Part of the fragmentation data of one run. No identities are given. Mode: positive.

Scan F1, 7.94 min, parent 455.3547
{"mz": [453.3357,453.2976,438.3712,438.3340,437.3444,437.2438,436.2676,435.3367,399.2991,395.3729,390.0674,367.2366,366.9392,331.2102,314.1754,247.1636,243.1241,233.1570,212.1189,207.0741,197.1918,183.1254,173.1276,169.1625,151.1300,149.1249,137.1215,109.0969], "RelativeIntensity": [999,540,287,609,769,299,287,264,322,327,345,333,253,373,276,224,304,322,235,276,390,390,345,322,299,299,293,402]}

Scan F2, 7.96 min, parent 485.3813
{"mz": [485.3792,483.5586,483.3707,483.3380,483.2959,482.3840,482.1660,481.3985,453.9809,448.3126,446.3316,445.8845,412.3557,407.2939,405.1802,367.1132,365.1353,314.1992,263.1278,252.1006,239.9598,239.2039,234.0810,227.7484,203.1063,147.0121,111.0846], "RelativeIntensity": [999,9,63,33,41,25,29,11,22,37,21,14,44,17,25,16,34,31,33,45,9,32,27,30,32,19,43]}

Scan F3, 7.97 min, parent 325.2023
{"mz": [325.1992,323.1728,309.1622,307.1662,283.2562,269.1343,267.0953,265.2504,227.1808,165.0835,159.0809,155.1780], "RelativeIntensity": [999,133,153,85,153,127,133,127,46,127,163,176]}

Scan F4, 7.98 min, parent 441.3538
{"mz": [441.3594,439.3635,426.3444,425.3435,425.2809,423.3080,421.3527,405.2853,324.2868,313.2237,289.2282,281.2808,275.1776,233.1592,233.0962,233.0685,231.1441,219.1351,203.1302,191.1771,183.1183,176.9498,175.1417,163.0976,162.0888,130.0958,109.0965,81.0595], "RelativeIntensity": [999,138,76,107,94,42,47,36,52,63,39,35,39,35,52,49,37,40,37,38,57,55,49,39,56,39,39,55]}

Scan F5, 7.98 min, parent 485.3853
{"mz": [483.8598,483.4379,483.3605,482.0742,467.3236,466.3291,465.3604,447.8450,447.3161,442.3418,428.3568,419.3560,402.3783,365.2951,346.0651,285.0816,269.1030,261.0993,233.0766,223.0920,209.0890,205.0100,201.1482,175.0696,137.1379,125.0886,95.0865], "RelativeIntensity": [112,119,999,112,182,154,182,286,454,279,245,265,314,510,238,293,426,210,342,342,272,342,307,238,265,377,580]}

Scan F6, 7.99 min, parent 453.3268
{"mz": [451.3730,451.2695,451.2274,449.2178,433.3409,432.3303,427.3789,427.3315,427.1947,415.3336,398.2040,357.2880,323.2682,317.8113,297.2400,279.1554,267.1632,265.1581,235.1749,219.1810,217.1964,205.1300,183.1473,153.1379,149.0605,145.0933,127.0801,123.1214], "RelativeIntensity": [999,476,500,418,685,569,674,790,569,418,511,557,406,337,395,465,453,430,511,500,999,523,418,616,557,581,627,581]}

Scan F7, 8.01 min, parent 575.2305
{"mz": [573.4552,573.3849,558.3301,459.3868,419.2956,418.2960,401.2667,369.1573,366.1432,365.1328,365.0209,338.1087,337.1070,337.0414,314.0833,295.2238,295.1732,267.1921,265.1352,263.8372,261.1111,261.0628,260.1046,257.0210,237.1118,233.0714,199.1021,177.1038], "RelativeIntensity": [135,242,81,49,52,85,63,114,380,999,103,213,786,75,72,59,60,100,79,61,320,96,81,153,72,93,82,92]}

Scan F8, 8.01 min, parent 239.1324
{"mz": [239.1323,223.1629,172.8714,165.0905,164.0785,163.0792,124.0774,111.1191,106.0385,105.0207,93.8884], "RelativeIntensity": [266,54,69,158,135,999,193,154,251,147,77]}

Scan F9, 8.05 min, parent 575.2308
{"mz": [572.3694,542.4484,539.2980,517.3510,477.4064,457.3380,449.2108,447.3898,426.3260,417.4056,411.3748,367.1423,366.1406,365.1390,339.1113,338.1149,338.0892,337.1080,337.0357,333.2505,315.2926,262.1473,261.1060,233.0926,233.0646,232.9348,199.1396,85.0613], "RelativeIntensity": [75,61,65,54,73,62,87,57,70,83,68,161,354,999,71,74,139,706,100,73,55,64,282,74,55,73,62,71]}

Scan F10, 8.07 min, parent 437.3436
{"mz": [437.3408,435.3304,435.2778,422.3217,420.3284,419.3279,353.2867,302.2348,255.1605,247.1525,236.1370,231.1761,229.2028,228.1465,227.1061,213.1986,213.1285,203.1513,191.1700,187.1548,185.1377,177.1135,173.1239,169.1122,159.1152,155.0933,151.0730,109.1003], "RelativeIntensity": [999,19,14,14,17,84,15,19,14,16,18,15,16,14,16,19,24,15,16,24,21,14,26,22,18,16,17,15]}

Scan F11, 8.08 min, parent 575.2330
{"mz": [573.4344,573.3718,573.3270,510.0247,459.3186,371.1508,367.1452,366.1419,366.1109,365.1281,338.1103,337.1083,303.2351,293.2174,291.2127,276.1302,273.2679,261.1183,261.0815,260.0784,257.0267,233.1176,183.1073,181.1100,177.1430,173.0138,172.0987,137.1162], "RelativeIntensity": [202,219,136,117,112,119,185,382,190,676,143,999,136,112,141,109,139,438,134,114,112,122,153,126,129,131,100,102]}

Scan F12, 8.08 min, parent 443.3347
{"mz": [443.3399,441.3714,441.2828,288.2318], "RelativeIntensity": [198,999,85,55]}

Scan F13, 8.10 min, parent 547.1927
{"mz": [545.3406,445.2648,434.2679,415.2173,397.3095,379.3642,364.2632,359.2125,339.1093,339.0811,338.1111,337.1014,336.8865,321.2091,319.2179,309.2759,298.3457,271.1380,233.0826,200.1429,181.0314,151.0767], "RelativeIntensity": [62,40,65,126,70,80,87,40,74,49,50,999,89,55,89,64,74,87,121,84,59,84]}

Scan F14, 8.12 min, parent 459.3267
{"mz": [459.3260,457.3708,457.3414,440.3701,440.2938,439.3599,439.3234,429.2364,414.3459,412.3586,411.3655,393.3351,370.3025,303.2089,270.2321,269.2245,263.2114,263.1892,244.2143,244.1387,241.1640,224.1614,221.1641,197.1321,181.1612,176.1479,175.1133,95.0818], "RelativeIntensity": [999,465,252,54,54,143,93,58,62,65,79,61,70,54,79,105,55,52,65,80,75,54,84,73,56,78,61,67]}

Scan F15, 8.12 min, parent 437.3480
{"mz": [437.3448,435.3775,421.3904,420.3796,419.3733,419.3344,417.3670,417.2117,401.4043,393.2248,369.3379,340.2292,307.2557,303.1888,295.2076,283.1903,271.1593,263.2366,255.1970,253.1938,241.1766,239.1777,228.1513,189.1132,185.1350,183.1364,183.0980,171.1255], "RelativeIntensity": [999,70,43,45,50,111,45,44,33,40,49,56,43,70,66,40,71,21,66,63,47,60,60,56,47,83,79,65]}

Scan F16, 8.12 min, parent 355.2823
{"mz": [353.2860,353.2557,349.3220,345.3153,334.3079,333.3260,333.2950,332.3052,331.3859,331.3023,331.2554,319.2846,314.2746,313.3070,313.2882,293.1448,251.2240,217.2263,144.9640,138.8456,111.1168,107.0399], "RelativeIntensity": [173,165,140,148,127,258,199,622,190,999,207,152,250,169,110,246,173,85,97,93,165,157]}

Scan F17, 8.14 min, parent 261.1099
{"mz": [261.1109,242.1656,209.1476], "RelativeIntensity": [999,55,38]}

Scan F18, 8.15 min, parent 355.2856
{"mz": [355.2820,353.1771,353.1039,350.3375,349.3134,342.8326,337.3182,333.3095,333.2814,332.3159,332.2996,331.2899,325.2733,313.2881,240.0480,178.0927,166.1472,131.0962,121.0841], "RelativeIntensity": [999,67,31,35,25,30,14,22,31,35,29,170,28,36,46,37,17,51,45]}

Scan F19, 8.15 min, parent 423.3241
{"mz": [423.3299,421.3400,360.2204,311.1197,286.2590,283.2106,269.1815,261.0315,258.2408,257.1865,249.2204,245.1975,243.2198,217.1740,205.1961,203.1777,199.0009,189.1608,181.0001,179.1855,173.1385,155.0878,149.1364,138.1280,107.0790,95.0874,93.0692,89.0625], "RelativeIntensity": [999,464,175,155,152,210,166,146,146,178,205,187,240,269,321,248,169,152,166,181,187,175,158,149,242,283,178,155]}

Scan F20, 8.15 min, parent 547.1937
{"mz": [545.4191,545.3599,544.3855,489.4009,453.3094,365.3164,365.1782,339.1269,339.1006,338.1014,337.1010,285.0825,281.1690,265.1942,261.1168,255.1378,247.1662,245.1549,239.1669,233.0894,233.0693,169.0853], "RelativeIntensity": [110,104,54,66,95,66,156,145,58,339,999,49,107,68,84,106,74,55,65,76,57,126]}

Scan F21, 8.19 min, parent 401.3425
{"mz": [399.3810,399.3102,399.2576,383.3264,382.3598,381.3532,381.3265,340.9783,287.2440,271.2379,231.1737,227.1768,219.1993,213.1614,207.2119,199.1483,186.1343,183.1165,175.1148,174.1366,173.1329,163.0752,161.1340,154.0665,153.0685,149.1311,119.0792,109.1032], "RelativeIntensity": [162,999,128,126,121,263,132,119,90,126,148,92,94,247,177,182,90,130,171,105,166,220,186,105,105,164,195,97]}

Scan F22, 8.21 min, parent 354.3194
{"mz": [354.3220,352.2253,352.2129,350.6756,332.3236,331.3578,331.3042,331.2420,313.2985,299.1662,281.1478,243.2020,230.1138,229.0002,217.0917,187.1207,159.1085,136.0455,111.1098,103.0564,99.0664,97.0480], "RelativeIntensity": [505,108,82,54,122,119,999,150,136,105,108,150,173,139,68,125,102,182,105,136,145,159]}

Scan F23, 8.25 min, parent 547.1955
{"mz": [545.3953,545.3574,544.4212,544.1939,511.3786,507.4635,416.2762,408.3022,339.1143,338.1070,337.1074,261.1036,245.1107,233.0831,232.9987,232.0595,161.0923,160.1499], "RelativeIntensity": [88,70,108,57,59,61,65,48,164,166,999,63,91,285,131,114,78,120]}

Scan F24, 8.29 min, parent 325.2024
{"mz": [325.2036,323.1855,307.2700,256.2746,201.1639,127.1491,109.1032,97.1052,95.0808,85.1025], "RelativeIntensity": [999,84,172,48,75,109,172,111,86,140]}

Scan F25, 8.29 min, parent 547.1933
{"mz": [545.4052,545.3470,544.4250,544.3547,513.2590,499.4187,487.3719,483.4179,447.2757,426.3305,380.2055,364.8356,344.2789,338.0870,337.1043,337.0165,323.2335,301.2197,291.2086,273.1259,233.0787,221.1246,207.1318,107.9663], "RelativeIntensity": [106,122,71,73,63,64,56,83,68,132,78,40,78,83,999,73,64,54,52,70,273,97,66,94]}

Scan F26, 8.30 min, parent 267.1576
{"mz": [267.1538,265.1445,189.1287,158.0621,130.0267], "RelativeIntensity": [999,101,63,66,112]}

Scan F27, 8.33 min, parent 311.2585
{"mz": [294.2912,293.2672,293.2418,293.2275,285.0325,237.2214,219.2180,195.9216,135.0814,121.1062,107.0828], "RelativeIntensity": [212,325,250,187,262,212,518,100,144,999,387]}

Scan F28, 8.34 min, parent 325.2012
{"mz": [323.2544,295.2627,284.2992,263.1623,232.1810,214.1968,187.0106,181.1615,171.1320,149.1347,148.9707,143.0990,130.1182,127.1040], "RelativeIntensity": [354,230,265,318,566,999,380,407,451,973,318,637,398,433]}

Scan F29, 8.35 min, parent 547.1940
{"mz": [545.4282,545.3506,545.3088,544.3424,505.3789,339.1144,338.1034,337.3877,337.1054,295.2166,279.2323,275.0190,266.1346,265.1760,257.2574,237.2229,233.0854,219.1230,159.1193], "RelativeIntensity": [59,73,98,53,48,44,148,44,999,54,58,54,61,45,48,61,64,59,73]}

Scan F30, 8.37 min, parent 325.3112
{"mz": [323.1964,323.1378,310.3083,307.3045,306.1877,289.2938,285.2710,256.2178,255.2416,242.9898,241.1416,233.8987,229.2016,227.2048,227.1837,199.1526,195.1697,191.0958,186.1228,185.1445,177.1735,171.1409,167.1331,167.1090,151.1455,139.1143,129.0922,113.1402], "RelativeIntensity": [582,582,307,758,692,516,593,549,198,450,395,439,593,384,395,187,593,571,538,538,867,999,450,780,791,351,758,538]}

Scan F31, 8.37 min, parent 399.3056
{"mz": [397.3966,397.2937,396.7133,381.3212,361.2774,340.1219,337.2835,330.9883,262.1137,257.2263,213.1829,213.1626,187.0932,169.1095,164.2101,161.0998,157.0716,153.1336,135.1196], "RelativeIntensity": [585,756,399,956,571,642,371,585,999,285,756,628,599,614,243,685,571,685,542]}

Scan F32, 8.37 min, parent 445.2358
{"mz": [445.2357,443.3396,443.2014,442.3878,442.3199,429.3433,427.3641,407.3662,397.3535,389.1668,381.3251,343.1664,339.2914,333.1033,333.0578,331.2715,316.0962,315.1099,273.1932,250.1885,233.0762,229.1590,205.0999,201.1638,197.0793,192.1875,178.1290,166.0966], "RelativeIntensity": [777,999,67,76,84,84,185,94,67,107,71,78,84,67,78,90,109,69,136,141,180,101,97,115,115,130,67,76]}

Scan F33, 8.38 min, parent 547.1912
{"mz": [545.3674,544.3727,544.3499,530.0207,528.3883,504.3143,489.3479,481.4043,480.1602,378.3517,347.1353,338.1109,337.1023,337.0397,336.9816,295.2310,273.0949,266.1762,262.1202,261.1169,261.0950,257.2143,249.1156,233.0770,229.1900], "RelativeIntensity": [79,79,67,89,51,65,82,48,75,55,67,195,999,135,85,87,101,68,113,48,79,61,94,106,56]}

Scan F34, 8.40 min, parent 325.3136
{"mz": [325.3096,307.1060,279.3017,269.2412,266.2380,241.1973,197.2193,186.1328,171.1274,159.1063,137.0004,121.0963,111.1090,85.0299], "RelativeIntensity": [618,999,460,434,184,710,776,697,618,736,867,828,513,486]}

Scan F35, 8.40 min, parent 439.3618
{"mz": [437.3563,424.3659,423.3667,423.3244,421.3533,399.0735,313.3030,312.2439,283.2430,282.2564,269.2276,249.1875,243.1779,242.1829,231.2147,221.1859,219.2086,213.1550,205.1399,203.1761,203.1495,193.1365,187.1366,175.1493,173.1205,153.0914,147.1104,125.0732], "RelativeIntensity": [999,294,325,341,294,488,480,325,349,294,651,279,349,465,364,387,271,457,403,325,318,488,341,434,356,535,333,511]}

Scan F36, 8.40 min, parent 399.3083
{"mz": [397.3751,397.3330,397.2992,382.3092,381.3393,378.9055,337.0999,330.2395,326.1428,257.2182,233.0681,226.1751,215.0219,195.9848,189.1668,186.1255,159.1163,149.1330,148.1206,145.0984,136.0986,123.1041,109.0986,105.0641], "RelativeIntensity": [999,170,108,173,88,72,215,95,193,52,121,131,206,52,147,147,160,150,124,111,180,202,189,176]}

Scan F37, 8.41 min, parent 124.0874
{"mz": [124.0871,83.0482], "RelativeIntensity": [999,41]}

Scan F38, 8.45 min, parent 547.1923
{"mz": [545.3568,509.3526,395.1032,354.2168,339.1028,338.1140,338.0618,337.1819,337.1025,335.2101,263.1219,261.1375,233.0803,223.0879,199.0987,197.1553,177.0860,175.0284,163.1156,137.1092,93.0736], "RelativeIntensity": [71,66,52,57,76,357,73,87,999,69,101,76,168,76,121,83,82,97,49,87,109]}

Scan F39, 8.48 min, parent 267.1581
{"mz": [267.1552,265.1523,223.1433,85.0888], "RelativeIntensity": [999,105,64,35]}

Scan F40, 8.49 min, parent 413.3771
{"mz": [395.3739,395.3524,395.3213,357.2466,355.3426,325.2898,277.2113,273.2680,257.1753,256.2133,245.1979,237.2108,227.1975,227.1620,217.8057,213.1589,191.1733,177.1273,173.1063,163.1288,162.9061,159.1278,159.0743,155.1880,151.1098,109.0913,95.0720,83.0477], "RelativeIntensity": [967,883,494,431,547,441,463,484,441,431,557,536,673,526,484,673,526,999,715,578,725,610,505,484,536,694,494,484]}

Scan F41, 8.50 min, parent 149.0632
{"mz": [149.0598,116.9771,105.0329], "RelativeIntensity": [999,67,316]}

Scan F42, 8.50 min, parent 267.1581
{"mz": [265.1500,249.1508,249.1124,127.1100], "RelativeIntensity": [693,673,245,999]}

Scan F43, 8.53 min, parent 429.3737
{"mz": [427.2886,427.0194,415.3431,412.3785,411.3772,411.3412,393.3312,391.3416,391.1761,359.3458,285.2611,275.2127,271.2262,271.1743,239.1730,234.0823,233.0677,217.1569,211.1187,197.1387,193.1147,187.1353,185.1241,177.1555,174.1031,145.1040,143.0821,95.0902], "RelativeIntensity": [198,190,301,202,561,999,359,194,198,198,231,219,190,227,198,277,239,293,186,202,194,219,194,293,273,297,273,256]}

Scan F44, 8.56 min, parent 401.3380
{"mz": [401.3358,399.3079,399.2455,383.3094,365.3253,321.0112,289.1775,275.2793,234.0869,228.2009,222.2015,217.1893,176.1546,163.0737,159.8683,121.0726,109.1052], "RelativeIntensity": [526,999,89,51,58,72,65,130,92,96,72,112,62,109,89,180,105]}

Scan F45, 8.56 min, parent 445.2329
{"mz": [445.2314,443.3451,443.3143,429.3715,428.2869,426.3408,425.3808,425.2767,407.4242,403.2042,391.1645,381.3329,351.1966,345.1400,333.1070,284.1463,281.1401,277.0342,275.1984,260.0457,255.1979,235.1742,233.0828,216.9106,207.1836,197.0958,125.0739,109.0910], "RelativeIntensity": [987,999,512,118,122,162,203,110,171,223,179,122,138,179,162,154,118,264,158,219,146,309,171,207,122,235,191,280]}

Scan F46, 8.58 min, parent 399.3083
{"mz": [397.3113,397.2856,397.1183,380.2785,354.9980,343.2416,333.0533,321.2966,283.0762,249.2295,243.0498,125.0569,107.0821,85.0455], "RelativeIntensity": [389,999,278,278,389,250,472,333,379,241,453,157,472,481]}

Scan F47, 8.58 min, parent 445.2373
{"mz": [445.2364,443.3330,443.1427,438.4468,427.3682,389.1591,389.0912,353.3405,333.0876,315.1058,315.0642,289.2285,289.1148,286.8582,274.2350,259.0424,247.1635,233.0821,233.0321,185.1133,177.0237], "RelativeIntensity": [999,954,78,50,65,204,55,123,161,83,123,123,189,45,65,68,63,65,98,111,103]}

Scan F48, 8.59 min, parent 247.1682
{"mz": [206.1401,189.1163,165.1013,124.0852,98.0996], "RelativeIntensity": [188,145,253,999,199]}

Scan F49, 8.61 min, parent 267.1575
{"mz": [267.1555,264.2814,249.1504,248.1350,233.2012], "RelativeIntensity": [999,49,49,68,60]}

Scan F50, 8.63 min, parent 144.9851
{"mz": [144.9889,123.9569,121.9656], "RelativeIntensity": [383,146,999]}

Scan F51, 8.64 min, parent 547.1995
{"mz": [545.3889,460.1949,363.2629,342.7849,338.0992,337.3686,337.2598,337.2308,337.1044,337.0352,334.7366,279.2053,256.1435,236.1506,234.0990,233.0806,211.1631,180.9881,137.1144], "RelativeIntensity": [206,52,110,78,125,47,78,65,999,60,45,54,80,89,125,167,43,80,73]}

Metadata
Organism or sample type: Homo sapiens
Mass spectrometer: maXis
Study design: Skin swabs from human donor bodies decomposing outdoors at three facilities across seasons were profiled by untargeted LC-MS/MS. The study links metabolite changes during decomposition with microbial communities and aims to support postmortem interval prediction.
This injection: clinical group: deceased; material: skin swab; treatment: decomposition of donor body outdoors; method: reverse phase C18, positive ESI, maXis II; extract: 80% methanol
Study: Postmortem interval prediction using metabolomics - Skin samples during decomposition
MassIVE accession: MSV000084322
